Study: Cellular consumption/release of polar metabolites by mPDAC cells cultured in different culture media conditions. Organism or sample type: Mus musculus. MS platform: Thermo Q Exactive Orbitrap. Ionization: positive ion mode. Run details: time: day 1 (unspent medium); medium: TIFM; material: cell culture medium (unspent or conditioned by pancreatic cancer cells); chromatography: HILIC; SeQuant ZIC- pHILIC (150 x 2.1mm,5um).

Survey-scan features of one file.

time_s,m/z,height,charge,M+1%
890,294.444,4.9e4,-,-
890,74.246,4.9e4,-,-
891,159.498,1.4e5,-,-
891,181.205,1.4e5,-,-
891,246.243,9.9e4,-,-
891,244.119,7.7e4,-,-
891,250.989,6.0e4,-,-
891,258.182,5.9e4,-,-
891,125.920,4.1e4,-,-
893,181.117,2.1e5,-,-
893,278.212,7.3e4,-,-
893,159.441,5.6e4,-,-
893,138.055,5.0e4,-,-
894,433.243,7.4e4,-,-
894,300.202,5.8e4,-,-
895,229.200,9.1e4,-,-
895,240.171,6.5e4,-,-
895,553.809,5.8e4,-,-
895,256.176,4.8e4,-,-
895,163.116,4.1e4,-,-
897,753.779,5.7e4,-,-
897,228.233,5.1e4,-,-
897,157.170,4.4e4,-,-
897,394.353,4.0e4,-,-
899,181.119,1.5e5,-,-
899,139.051,6.6e4,-,-
899,136.062,6.3e4,-,-
899,336.327,5.9e4,-,-
900,181.163,2.5e5,-,-
900,181.113,1.8e5,-,-
900,181.167,6.6e4,-,-
900,438.380,4.3e4,-,-
901,167.119,4.6e4,-,-
901,253.192,4.4e4,-,-
901,522.873,4.1e4,-,-
902,212.150,5.8e4,-,-
902,199.170,4.5e4,-,-
902,220.926,4.1e4,-,-
903,212.087,4.7e4,-,-
903,391.961,4.3e4,-,-
906,212.105,7.5e4,-,-
906,181.159,5.1e4,-,-
907,174.088,4.5e4,-,-
908,181.121,6.7e4,-,-
910,189.135,4.3e4,-,-
912,638.020,4.9e4,-,-
912,113.164,3.7e4,-,-
916,128.954,5.9e5,-,-
916,163.108,5.2e4,-,-
917,212.106,6.9e4,-,-
917,246.207,4.5e4,-,-
919,105.043,9.8e5,-,-
922,259.171,7.0e4,-,-
927,74.079,4.1e4,-,-
928,164.092,4.9e4,-,-
928,159.501,3.9e4,-,-
931,159.504,4.8e4,-,-
933,181.150,5.3e4,-,-
935,424.004,5.5e4,-,-
941,424.015,4.2e4,-,-
946,212.106,6.6e4,-,-
950,181.135,7.0e4,-,-
952,257.934,2.2e5,-,-
952,139.051,5.0e4,-,-
952,279.916,4.9e4,-,-
953,274.960,8.9e4,-,-
953,325.898,4.5e4,-,-
955,337.900,5.2e4,-,-
955,424.002,5.0e4,-,-
956,262.889,8.1e4,-,-
956,284.871,4.8e4,-,-
957,136.043,6.7e4,-,-
962,159.506,4.1e4,-,-
